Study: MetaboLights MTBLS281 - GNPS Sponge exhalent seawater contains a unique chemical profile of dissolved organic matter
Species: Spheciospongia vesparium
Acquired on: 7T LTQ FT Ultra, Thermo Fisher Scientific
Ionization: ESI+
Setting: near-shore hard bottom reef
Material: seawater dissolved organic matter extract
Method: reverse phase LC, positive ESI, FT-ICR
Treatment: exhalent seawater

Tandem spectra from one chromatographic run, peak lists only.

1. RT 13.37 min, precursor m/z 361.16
Big peaks (over 30%):
343.021
Mid-size peaks (10 to 30%):
315.163 325.124
Small peaks (up to 10%):
147.013 163.173 189.007 216.868 230.818 233.071 261.198 269.136 271.085 280.115 282.993 287.263 297.142 299.219 301.210 307.177 314.149 316.117 316.955 318.131 324.347 329.013 333.067 342.213 343.974

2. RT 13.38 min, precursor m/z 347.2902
Big peaks (over 30%):
174.152 214.157 215.221
Mid-size peaks (10 to 30%):
156.105 175.036 330.188
Small peaks (up to 10%):
114.000 116.065 157.150 285.133 302.054 303.080 304.060 312.094 313.107 331.047

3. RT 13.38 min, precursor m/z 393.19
Big peaks (over 30%):
375.037
Mid-size peaks (10 to 30%):
347.132 357.147 376.157
Small peaks (up to 10%):
187.104 209.068 224.219 266.015 275.043 283.261 293.110 295.164 311.198 314.942 329.085 331.090 332.873 339.171 345.292 347.991 349.183 350.045 350.870 351.374 361.079 364.104 364.982 374.171

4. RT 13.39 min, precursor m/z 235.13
Big peaks (over 30%):
178.974 217.024
Mid-size peaks (10 to 30%):
82.972 175.082 189.066 193.039 199.216 207.024
Small peaks (up to 10%):
96.948 122.896 133.100 144.949 147.016 148.990 151.054 156.932 159.113 161.200 162.959 171.106 173.092 177.202 190.018 191.085 203.104 205.070 218.165 220.122

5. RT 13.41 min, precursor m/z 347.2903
Big peaks (over 30%):
174.112 214.174 329.108
Small peaks (up to 10%):
138.118 156.086 223.198 272.980 282.843 283.349 285.034 286.947 289.037 293.261 301.118 302.005 303.190 311.106 319.015 330.088

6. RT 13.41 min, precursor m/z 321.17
Big peaks (over 30%):
303.107
Mid-size peaks (10 to 30%):
275.091 285.028 304.080
Small peaks (up to 10%):
163.026 175.074 192.986 203.108 213.171 215.134 219.089 229.246 231.233 233.170 243.122 245.201 247.079 257.055 259.070 261.125 263.072 265.317 267.240 276.174 277.123 279.156 289.154 293.093

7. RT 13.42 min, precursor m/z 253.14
Big peaks (over 30%):
235.111
Mid-size peaks (10 to 30%):
207.079 217.041
Small peaks (up to 10%):
106.971 124.977 153.118 161.076 165.140 167.067 175.150 176.918 179.091 181.032 183.140 189.067 190.988 192.992 193.965 195.107 197.156 199.212 208.126 209.146 211.265 225.145 226.228 234.167 236.103

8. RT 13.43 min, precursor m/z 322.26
Big peaks (over 30%):
304.152
Mid-size peaks (10 to 30%):
276.111 277.133 286.168 294.223 305.131
Small peaks (up to 10%):
186.958 219.140 230.043 235.055 236.026 242.098 246.065 248.296 258.167 259.273 260.292 261.318 262.190 263.192 272.059 278.109 279.235 279.986 287.182 290.093 292.216 295.245

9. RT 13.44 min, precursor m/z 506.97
Big peaks (over 30%):
471.052 488.190 489.050
Mid-size peaks (10 to 30%):
461.090 469.980 489.924
Small peaks (up to 10%):
233.231 235.097 252.862 299.056 318.070 327.183 344.088 356.897 360.929 379.070 407.234 427.196 433.989 442.203 443.058 444.173 445.324 460.217 462.021 463.130 474.259 479.064

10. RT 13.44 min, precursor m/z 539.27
Big peaks (over 30%):
521.167
Mid-size peaks (10 to 30%):
503.103 522.170
Small peaks (up to 10%):
217.163 261.199 279.065 305.272 323.069 338.055 358.415 411.208 433.279 457.241 461.086 476.182 477.124 478.277 479.006 484.982 493.140 494.067 495.241 496.597 504.024 507.289 508.978 520.098 530.193

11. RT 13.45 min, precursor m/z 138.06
Big peaks (over 30%):
95.983 97.013 109.982 120.069 120.980
Small peaks (up to 10%):
67.958 79.037 94.908 110.961

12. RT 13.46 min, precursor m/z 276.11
Big peaks (over 30%):
204.071 233.086 258.095
Mid-size peaks (10 to 30%):
230.103 234.172 248.183
Small peaks (up to 10%):
189.106 192.857 200.086 201.033 201.939 203.134 205.098 213.022 214.046 216.172 218.136 220.030 228.277 231.038 232.214 238.147 240.155 244.195 245.219 246.299 257.222 259.105
